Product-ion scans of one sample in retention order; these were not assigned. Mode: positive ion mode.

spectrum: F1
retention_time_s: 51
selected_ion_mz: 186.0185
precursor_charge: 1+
mz_array: [83.0605, 84.9599, 88.0218, 93.9721, 99.0556, 99.0921, 101.0714, 102.9703, 104.0454, 125.9860, 126.0917, 127.0497, 129.0295, 143.9966]
intensity_array: [5, 100, 8, 4, 6, 5, 4, 7, 56, 20, 4, 5, 5, 25]

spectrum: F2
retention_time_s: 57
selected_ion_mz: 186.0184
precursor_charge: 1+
mz_array: [84.9598, 102.9702, 104.0454, 105.9921, 125.9861, 129.0295, 138.1580, 143.9967, 146.0595, 146.0812, 167.0119, 183.8043]
intensity_array: [94, 10, 100, 5, 20, 5, 5, 22, 27, 6, 5, 5]

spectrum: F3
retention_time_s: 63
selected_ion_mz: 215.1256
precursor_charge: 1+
mz_array: [84.9597, 90.9033, 92.9497, 131.9296, 133.9269, 133.9680, 141.9579, 149.9406, 150.0140, 151.9375, 171.1494, 172.9563, 172.9777, 173.0301, 174.9536, 176.1549, 215.1256]
intensity_array: [4, 6, 4, 28, 15, 5, 5, 51, 20, 27, 17, 21, 7, 4, 7, 3, 100]

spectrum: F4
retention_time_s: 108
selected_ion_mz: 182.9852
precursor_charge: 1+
mz_array: [86.8821, 100.0757, 114.9799, 118.9677, 120.0150, 121.0153, 122.0131, 130.0202, 132.9905, 139.9876, 141.9834, 142.0266, 142.0462, 142.0866, 143.0343, 157.9860]
intensity_array: [3, 8, 7, 41, 21, 33, 17, 5, 9, 22, 100, 7, 6, 5, 6, 5]

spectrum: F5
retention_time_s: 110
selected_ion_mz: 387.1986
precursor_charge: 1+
mz_array: [90.9765, 94.0564, 111.9452, 122.1380, 168.9523, 341.1962, 387.1986]
intensity_array: [3, 3, 3, 3, 3, 22, 100]

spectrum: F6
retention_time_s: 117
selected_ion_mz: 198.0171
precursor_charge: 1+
mz_array: [102.0913, 115.9641, 133.9745, 156.9907, 158.1540]
intensity_array: [8, 70, 13, 68, 100]

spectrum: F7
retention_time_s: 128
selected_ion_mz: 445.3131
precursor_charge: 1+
mz_array: [83.9970, 86.0966, 157.0812, 207.0867, 227.2269, 445.3137]
intensity_array: [2, 3, 2, 2, 2, 100]

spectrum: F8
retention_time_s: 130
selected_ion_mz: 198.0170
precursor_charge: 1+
mz_array: [100.0757, 102.0911, 113.9637, 115.9641, 133.9747, 154.9905, 156.9908, 157.9939, 158.1541, 198.0169]
intensity_array: [3, 7, 4, 81, 17, 5, 100, 4, 83, 4]

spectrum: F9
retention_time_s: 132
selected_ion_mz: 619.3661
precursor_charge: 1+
mz_array: [126.9730, 184.0731, 385.7455, 515.3222, 536.0341, 573.3622, 619.3657]
intensity_array: [4, 14, 4, 6, 4, 17, 100]

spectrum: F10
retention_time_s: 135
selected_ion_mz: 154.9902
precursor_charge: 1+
mz_array: [90.0008, 101.0105, 112.0179, 113.0166, 113.1074, 114.0166, 114.0296, 114.0663, 114.0914, 115.0947, 119.9571, 122.0222, 133.0319]
intensity_array: [4, 3, 15, 42, 3, 16, 2, 6, 100, 7, 3, 3, 6]

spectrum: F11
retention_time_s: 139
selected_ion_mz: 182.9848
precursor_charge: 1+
mz_array: [91.9282, 99.0916, 100.0758, 100.9567, 101.0710, 113.9633, 114.9797, 116.9718, 118.9676, 120.0151, 121.0150, 122.0126, 130.0203, 131.0181, 132.9900, 139.9880, 140.9935, 141.9834, 142.0270, 142.9860, 143.0348, 154.9898, 163.0393, 179.9857]
intensity_array: [2, 3, 3, 3, 11, 3, 8, 3, 29, 20, 19, 12, 11, 9, 8, 18, 3, 100, 11, 5, 3, 3, 3, 3]

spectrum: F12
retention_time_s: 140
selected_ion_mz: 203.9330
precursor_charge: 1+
mz_array: [77.9163, 113.9639, 131.9736, 152.9937, 154.9902, 163.0984, 164.0703]
intensity_array: [5, 49, 6, 6, 100, 10, 9]

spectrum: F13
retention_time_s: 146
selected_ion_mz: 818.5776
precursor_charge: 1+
mz_array: [85.1014, 86.0965, 124.9996, 146.9818, 184.0734, 185.0767, 188.0076, 621.4918, 635.5051, 647.4905, 759.4979, 804.5441, 818.5753]
intensity_array: [2, 29, 3, 29, 100, 7, 2, 6, 3, 2, 4, 2, 8]

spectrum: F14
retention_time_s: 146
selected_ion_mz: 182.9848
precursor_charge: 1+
mz_array: [100.0753, 100.1057, 100.9688, 101.0711, 113.9640, 118.9671, 120.0149, 121.0152, 130.0210, 134.9852, 139.9878, 141.9834, 142.0261, 143.0340, 154.9905, 161.0414]
intensity_array: [7, 6, 5, 9, 9, 24, 38, 25, 7, 6, 23, 100, 12, 11, 7, 8]

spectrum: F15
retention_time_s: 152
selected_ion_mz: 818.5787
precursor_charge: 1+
mz_array: [86.0965, 95.0856, 124.9999, 146.9818, 184.0733, 185.0763, 338.8774, 621.4826, 635.5073, 647.4957]
intensity_array: [27, 2, 6, 24, 100, 6, 2, 3, 5, 2]

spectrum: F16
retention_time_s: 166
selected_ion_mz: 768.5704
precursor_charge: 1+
mz_array: [86.0965, 124.9996, 146.9817, 184.0733, 185.0769, 627.5367, 758.5692, 768.5668]
intensity_array: [15, 5, 14, 100, 4, 3, 3, 5]

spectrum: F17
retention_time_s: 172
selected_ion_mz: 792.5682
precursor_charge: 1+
mz_array: [85.1016, 86.0966, 91.9249, 124.9996, 146.9819, 184.0734, 185.0764, 186.0768, 188.0094, 215.1949, 575.5007, 597.4849, 598.4886, 621.4751, 623.4991, 632.7632, 721.4741, 722.4775, 780.5475]
intensity_array: [2, 29, 2, 3, 28, 100, 7, 2, 2, 2, 2, 9, 2, 2, 2, 2, 3, 2, 7]

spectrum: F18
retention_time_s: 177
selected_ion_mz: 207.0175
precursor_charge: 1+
mz_array: [84.9598, 115.9641, 116.9730, 124.0871, 133.9745, 138.9801, 139.9878, 156.9908, 157.9933, 165.1131, 165.9908, 166.0974, 167.0128, 184.0016, 198.0173, 207.0176]
intensity_array: [3, 74, 4, 7, 11, 4, 10, 100, 4, 5, 6, 8, 4, 8, 5, 44]

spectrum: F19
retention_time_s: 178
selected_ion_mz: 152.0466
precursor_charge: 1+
mz_array: [88.0042, 89.0019, 111.0201, 112.0175, 115.9638, 132.0349, 139.9876]
intensity_array: [6, 2, 100, 44, 4, 3, 3]

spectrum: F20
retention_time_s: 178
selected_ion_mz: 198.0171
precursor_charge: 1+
mz_array: [115.9641, 133.9746, 139.9875, 156.9908, 157.9937, 158.1540, 198.0172]
intensity_array: [69, 12, 2, 100, 3, 11, 5]

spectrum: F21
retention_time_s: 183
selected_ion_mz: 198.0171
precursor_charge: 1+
mz_array: [102.0913, 115.9641, 132.9908, 133.9746, 156.9908, 157.9952, 158.1541, 198.0176]
intensity_array: [3, 73, 3, 15, 100, 4, 36, 4]

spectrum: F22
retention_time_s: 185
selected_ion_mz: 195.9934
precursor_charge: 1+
mz_array: [112.9668, 113.9637, 130.9773, 131.9743, 153.9934, 154.9902, 155.9926, 178.9901]
intensity_array: [29, 74, 2, 14, 29, 100, 8, 4]

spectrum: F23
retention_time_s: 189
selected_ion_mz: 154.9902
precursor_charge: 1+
mz_array: [90.0008, 101.0106, 112.0180, 113.0167, 114.0167, 114.0548, 114.0664, 114.0914, 115.0949, 119.9568, 126.9723, 133.0323, 134.0316, 140.9511]
intensity_array: [3, 4, 14, 51, 24, 3, 6, 100, 6, 2, 2, 4, 3, 6]

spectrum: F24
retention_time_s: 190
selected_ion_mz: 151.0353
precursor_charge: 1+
mz_array: [87.0041, 88.0043, 109.0226, 110.0201, 111.0201, 113.9636, 115.9640, 131.9743, 132.0349, 139.9878]
intensity_array: [6, 7, 3, 60, 100, 7, 4, 2, 3, 2]

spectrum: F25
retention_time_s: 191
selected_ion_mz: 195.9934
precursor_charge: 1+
mz_array: [90.9476, 112.9668, 113.9637, 131.9742, 153.9937, 154.9902, 155.9930]
intensity_array: [2, 10, 79, 21, 8, 100, 6]

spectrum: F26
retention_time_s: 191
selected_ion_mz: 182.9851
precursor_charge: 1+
mz_array: [98.9840, 100.0757, 100.9568, 110.0239, 113.9637, 116.9714, 118.9675, 120.0150, 121.0150, 122.0127, 122.0289, 130.0204, 131.9750, 132.9905, 139.9881, 141.0300, 141.9835, 142.0265, 142.0451, 142.0714, 142.0844, 142.9835, 143.0343, 154.9911, 157.9861, 162.0410, 167.9990, 175.9958]
intensity_array: [2, 4, 3, 2, 4, 2, 35, 25, 18, 12, 3, 7, 2, 5, 19, 2, 100, 15, 10, 2, 2, 5, 3, 3, 3, 4, 3, 2]

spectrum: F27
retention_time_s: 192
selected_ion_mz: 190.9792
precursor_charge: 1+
mz_array: [82.0138, 83.0331, 100.0241, 103.9556, 105.0333, 105.9542, 105.9630, 107.9667, 110.0088, 118.9013, 121.9661, 123.0400, 123.9642, 128.0192, 144.9822, 145.9856, 146.0297, 146.9803, 150.0670, 151.0353, 169.0455, 171.8568, 172.9519, 173.0299, 178.9906]
intensity_array: [3, 2, 5, 4, 2, 4, 11, 4, 13, 2, 47, 4, 25, 45, 100, 3, 5, 67, 3, 96, 5, 3, 3, 5, 3]

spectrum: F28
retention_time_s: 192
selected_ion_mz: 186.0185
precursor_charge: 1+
mz_array: [84.9598, 103.0502, 103.9553, 104.0455, 119.0138, 121.9662, 143.9809, 144.9822, 145.9862, 146.0581]
intensity_array: [5, 4, 8, 29, 2, 46, 4, 100, 4, 5]

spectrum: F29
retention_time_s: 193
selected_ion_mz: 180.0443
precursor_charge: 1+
mz_array: [97.9914, 98.9612, 98.9843, 99.0917, 105.0336, 113.9639, 116.0019, 116.9719, 119.0171, 120.0152, 128.9505, 138.0631, 139.0179, 139.9879, 140.0104, 140.0684, 154.9906, 169.9776, 180.0443]
intensity_array: [53, 6, 46, 11, 32, 9, 12, 41, 3, 14, 5, 2, 43, 100, 3, 15, 11, 9, 3]

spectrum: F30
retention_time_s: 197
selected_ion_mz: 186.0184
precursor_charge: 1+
mz_array: [84.9596, 103.0504, 103.9556, 104.0455, 108.0226, 121.9663, 143.9811, 144.1752, 144.9822, 145.9854, 146.0592, 167.0123, 172.9779]
intensity_array: [3, 2, 6, 29, 3, 54, 3, 3, 100, 3, 7, 2, 2]

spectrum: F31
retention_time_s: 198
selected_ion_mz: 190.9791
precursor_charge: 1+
mz_array: [100.0243, 103.9554, 105.0335, 105.9538, 105.9630, 110.0088, 121.9662, 123.0404, 123.9644, 128.0193, 139.9818, 141.0249, 144.9823, 146.9804, 150.0146, 150.1972, 151.0354, 151.0971, 167.9772, 169.0459, 173.0305, 190.9783]
intensity_array: [4, 5, 4, 3, 12, 17, 39, 5, 29, 51, 10, 3, 83, 58, 12, 3, 100, 3, 4, 5, 17, 5]

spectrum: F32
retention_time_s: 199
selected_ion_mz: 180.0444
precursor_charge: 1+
mz_array: [97.9914, 98.9613, 98.9842, 99.0915, 105.0335, 110.0199, 111.9842, 113.9637, 116.0019, 116.9719, 119.0173, 120.0149, 128.9508, 131.9745, 138.0634, 138.9951, 139.0178, 139.9879, 140.0106, 140.0302, 140.0683, 146.9614, 153.0108, 154.9902, 169.9773, 173.9959, 180.0446]
intensity_array: [83, 6, 48, 13, 37, 6, 7, 51, 16, 43, 13, 52, 27, 15, 4, 5, 69, 100, 2, 3, 19, 11, 3, 49, 40, 6, 5]

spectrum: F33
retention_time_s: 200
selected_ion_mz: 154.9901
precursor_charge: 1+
mz_array: [90.0008, 101.0109, 112.0180, 113.0167, 113.9637, 114.0166, 114.0389, 114.0663, 114.0914, 115.0947, 154.9904]
intensity_array: [3, 2, 5, 24, 4, 11, 2, 5, 100, 7, 5]

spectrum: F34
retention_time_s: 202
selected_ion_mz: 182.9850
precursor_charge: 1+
mz_array: [100.9569, 109.0048, 110.0204, 113.9637, 118.9673, 120.0150, 121.0153, 122.0122, 131.9744, 139.9879, 141.0276, 141.9585, 141.9833, 142.0452, 154.9903, 155.9859, 156.9699, 159.9693, 173.9957, 179.9855, 182.9848]
intensity_array: [3, 4, 4, 69, 19, 100, 10, 2, 15, 4, 4, 11, 33, 4, 37, 10, 4, 3, 16, 7, 11]

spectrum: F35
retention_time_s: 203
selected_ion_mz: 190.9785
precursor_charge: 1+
mz_array: [82.0138, 100.0244, 105.0335, 105.9534, 105.9630, 110.0085, 110.0198, 113.9637, 118.0098, 121.9659, 122.0191, 123.0398, 123.9641, 125.9650, 128.0194, 132.0036, 139.9823, 144.9822, 145.0346, 146.9805, 149.9964, 150.0137, 151.0354, 151.0609, 154.9900, 167.9770, 169.0458, 173.0308]
intensity_array: [4, 3, 4, 4, 16, 12, 5, 14, 7, 35, 4, 4, 27, 3, 66, 4, 15, 61, 5, 45, 5, 24, 100, 4, 6, 11, 7, 24]

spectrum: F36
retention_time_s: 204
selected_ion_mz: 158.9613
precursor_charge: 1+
mz_array: [76.0394, 77.9991, 87.0041, 94.0118, 98.0120, 99.0094, 106.0212, 107.0172, 108.0149, 108.0227, 109.0225, 110.0200, 111.0201, 111.9683, 113.9637, 117.0278, 118.0282, 118.0863, 119.0170, 119.0251, 129.9791, 131.9743, 132.9693, 140.9509, 152.9949, 153.9910, 154.9902, 155.9858]
intensity_array: [3, 3, 10, 8, 9, 17, 3, 4, 45, 31, 3, 100, 3, 12, 64, 56, 7, 23, 10, 18, 3, 21, 9, 4, 13, 7, 71, 7]

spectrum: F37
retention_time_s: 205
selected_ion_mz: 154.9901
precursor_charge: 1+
mz_array: [90.0009, 91.0006, 101.0112, 112.0180, 113.0166, 113.9636, 114.0166, 114.0664, 114.0914, 115.0947, 119.9570, 122.0220, 126.9720, 131.9742, 140.9511, 154.9902]
intensity_array: [6, 3, 6, 9, 31, 22, 14, 5, 100, 8, 3, 3, 3, 5, 4, 12]

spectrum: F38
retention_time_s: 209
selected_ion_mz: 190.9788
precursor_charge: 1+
mz_array: [100.0245, 105.9629, 110.0086, 110.0201, 113.9639, 118.0100, 121.9662, 122.0194, 123.9641, 125.9640, 127.9896, 128.0194, 132.0034, 139.9820, 141.9587, 144.9823, 145.0358, 146.0293, 146.9804, 150.0144, 151.0352, 154.9903, 155.9744, 166.9905, 167.9771, 167.9984, 173.0302, 178.9892]
intensity_array: [6, 20, 17, 27, 33, 6, 54, 9, 37, 23, 5, 77, 21, 36, 17, 80, 5, 7, 42, 59, 100, 21, 7, 9, 22, 5, 61, 7]

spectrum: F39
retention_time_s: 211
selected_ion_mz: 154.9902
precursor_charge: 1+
mz_array: [90.0008, 101.0106, 112.0180, 113.0166, 113.9637, 114.0166, 114.0663, 114.0914, 115.0947, 119.9572, 126.9719, 131.9744, 140.9513, 154.9901]
intensity_array: [8, 7, 8, 35, 17, 11, 6, 100, 6, 5, 6, 7, 6, 10]

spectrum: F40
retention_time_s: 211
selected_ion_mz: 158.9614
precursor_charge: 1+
mz_array: [83.0606, 87.0041, 90.9477, 94.0118, 98.0123, 99.0094, 106.0210, 107.0172, 108.0149, 108.0228, 109.0226, 110.0201, 111.9683, 113.9637, 117.0278, 118.0865, 119.0170, 119.0253, 120.0248, 126.9713, 129.9789, 131.9743, 132.9695, 140.9512, 150.9803, 152.9946, 154.9902, 155.9854]
intensity_array: [5, 16, 3, 10, 5, 30, 3, 16, 56, 42, 8, 100, 19, 82, 67, 24, 12, 22, 8, 3, 4, 33, 11, 4, 4, 16, 67, 8]

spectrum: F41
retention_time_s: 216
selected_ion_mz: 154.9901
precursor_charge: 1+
mz_array: [90.0010, 99.0059, 101.0112, 112.0179, 113.0167, 113.9637, 114.0165, 114.0662, 114.0914, 115.0946, 126.9720, 131.9742, 140.9514, 154.9903]
intensity_array: [7, 4, 8, 5, 20, 38, 6, 4, 100, 6, 4, 7, 6, 14]

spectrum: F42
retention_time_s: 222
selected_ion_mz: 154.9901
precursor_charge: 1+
mz_array: [90.0011, 90.9477, 91.0007, 99.0060, 101.0105, 112.0179, 113.0166, 113.9637, 114.0165, 114.0664, 114.0914, 115.0947, 126.9720, 131.9743, 140.9511, 154.9903]
intensity_array: [7, 3, 2, 4, 5, 4, 17, 36, 8, 6, 100, 7, 3, 10, 5, 12]

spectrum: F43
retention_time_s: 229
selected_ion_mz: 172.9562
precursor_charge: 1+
mz_array: [86.0965, 87.0038, 87.1000, 89.0130, 89.9397, 90.0552, 90.9766, 98.0181, 99.0032, 107.9506, 110.0197, 112.0286, 113.9636, 114.0908, 118.0684, 121.0341, 122.0192, 130.0608, 130.9662, 131.1627, 131.9747, 132.0034, 132.0656, 132.1018, 145.0351, 148.9771, 150.0143, 154.9905]
intensity_array: [100, 4, 3, 26, 3, 3, 5, 27, 6, 3, 3, 27, 4, 4, 3, 36, 41, 5, 18, 3, 3, 22, 3, 34, 15, 29, 92, 3]

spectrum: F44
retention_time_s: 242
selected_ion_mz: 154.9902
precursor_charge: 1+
mz_array: [90.0006, 90.9478, 113.0167, 113.9637, 114.0165, 114.0665, 114.0914, 115.0391, 115.0946, 131.9743, 154.9902]
intensity_array: [3, 3, 8, 23, 3, 5, 100, 2, 5, 10, 12]

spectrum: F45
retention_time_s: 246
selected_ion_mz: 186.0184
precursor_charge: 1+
mz_array: [84.9598, 88.0216, 104.0454, 119.0141, 121.9662, 143.9965, 144.1378, 144.9818, 146.0596]
intensity_array: [43, 9, 100, 9, 61, 10, 8, 61, 31]

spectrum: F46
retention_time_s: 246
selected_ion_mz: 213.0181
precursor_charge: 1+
mz_array: [83.0605, 84.9598, 88.0757, 88.9527, 90.9034, 102.9708, 122.0191, 125.9642, 125.9864, 128.9507, 131.9297, 132.0039, 143.9969, 149.9404, 150.0142, 154.9668, 155.9747, 166.9908, 167.0128, 167.9506, 170.9846, 171.1486, 172.9564, 172.9776, 173.0306, 178.9902, 190.9874, 195.9936]
intensity_array: [4, 33, 5, 12, 12, 3, 4, 19, 5, 9, 74, 5, 10, 100, 39, 5, 5, 5, 4, 3, 9, 9, 77, 24, 16, 8, 3, 10]

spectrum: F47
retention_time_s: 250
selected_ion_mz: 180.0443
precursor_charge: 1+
mz_array: [88.9684, 97.9914, 98.9842, 99.0917, 105.0335, 106.0369, 111.9844, 113.9637, 116.0020, 116.9720, 119.0172, 120.0150, 120.0439, 121.0646, 128.9508, 131.9744, 134.0121, 139.0179, 139.9889, 140.0682, 146.9616, 154.9901, 169.0788, 169.9774]
intensity_array: [3, 76, 58, 3, 100, 9, 2, 30, 27, 27, 2, 26, 2, 3, 23, 10, 2, 26, 26, 36, 13, 11, 2, 16]

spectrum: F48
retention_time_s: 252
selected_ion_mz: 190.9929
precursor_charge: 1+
mz_array: [83.9111, 105.9630, 107.9668, 110.0089, 112.8495, 116.9661, 121.9660, 122.0194, 123.9646, 128.0195, 132.0036, 139.9821, 141.0244, 141.8807, 144.9823, 145.0345, 146.0293, 146.9805, 150.0143, 151.0350, 167.9770, 168.9782, 173.0301, 190.9929]
intensity_array: [4, 6, 6, 4, 5, 18, 17, 6, 10, 54, 9, 68, 5, 5, 11, 7, 7, 18, 50, 32, 100, 7, 24, 36]

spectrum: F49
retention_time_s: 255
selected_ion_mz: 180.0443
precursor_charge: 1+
mz_array: [97.9914, 98.9611, 98.9842, 99.0918, 105.0335, 106.0372, 110.0197, 113.9635, 116.0018, 116.9722, 120.0149, 121.0652, 128.9507, 131.9742, 139.0179, 139.9891, 140.0680, 146.9616, 154.9901, 157.0294, 169.9773, 173.9963]
intensity_array: [77, 3, 66, 3, 100, 9, 2, 26, 28, 26, 17, 3, 28, 11, 26, 29, 44, 11, 12, 2, 21, 4]

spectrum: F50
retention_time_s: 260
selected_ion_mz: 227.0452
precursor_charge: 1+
mz_array: [84.9598, 90.9766, 98.9865, 105.9348, 113.9633, 117.9796, 118.9426, 123.9453, 125.9862, 128.9507, 135.9453, 140.9954, 141.9833, 143.9970, 144.9921, 146.9610, 158.9615, 161.9699, 163.0025, 163.9403, 163.9646, 169.9774, 181.9508, 184.9850, 186.0187, 186.9562, 186.9803, 204.9669]
intensity_array: [27, 7, 6, 19, 6, 6, 6, 7, 6, 41, 10, 7, 6, 6, 18, 25, 8, 12, 32, 88, 6, 24, 50, 11, 37, 100, 9, 21]

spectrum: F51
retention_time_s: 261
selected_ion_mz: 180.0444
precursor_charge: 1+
mz_array: [88.9684, 95.0494, 97.9914, 98.9616, 98.9842, 99.0917, 105.0335, 106.0371, 111.9845, 113.9636, 116.0019, 116.9719, 119.0175, 120.0151, 120.0443, 121.0649, 128.9507, 131.9743, 138.0543, 139.0181, 139.9886, 140.0107, 140.0681, 146.9611, 154.9900, 156.9692, 169.9774]
intensity_array: [2, 2, 81, 4, 84, 5, 100, 6, 3, 26, 26, 37, 3, 27, 3, 9, 23, 4, 4, 32, 40, 4, 64, 11, 13, 3, 18]

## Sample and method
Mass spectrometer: Q Exactive
Study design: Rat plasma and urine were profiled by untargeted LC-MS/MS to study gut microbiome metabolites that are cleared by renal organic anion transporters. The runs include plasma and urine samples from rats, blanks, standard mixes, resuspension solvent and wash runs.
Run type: blank
Method: C18 RP-UHPLC, Q Exactive, positive mode
Keywords: Urine, Plasma, metabolomics
Accession: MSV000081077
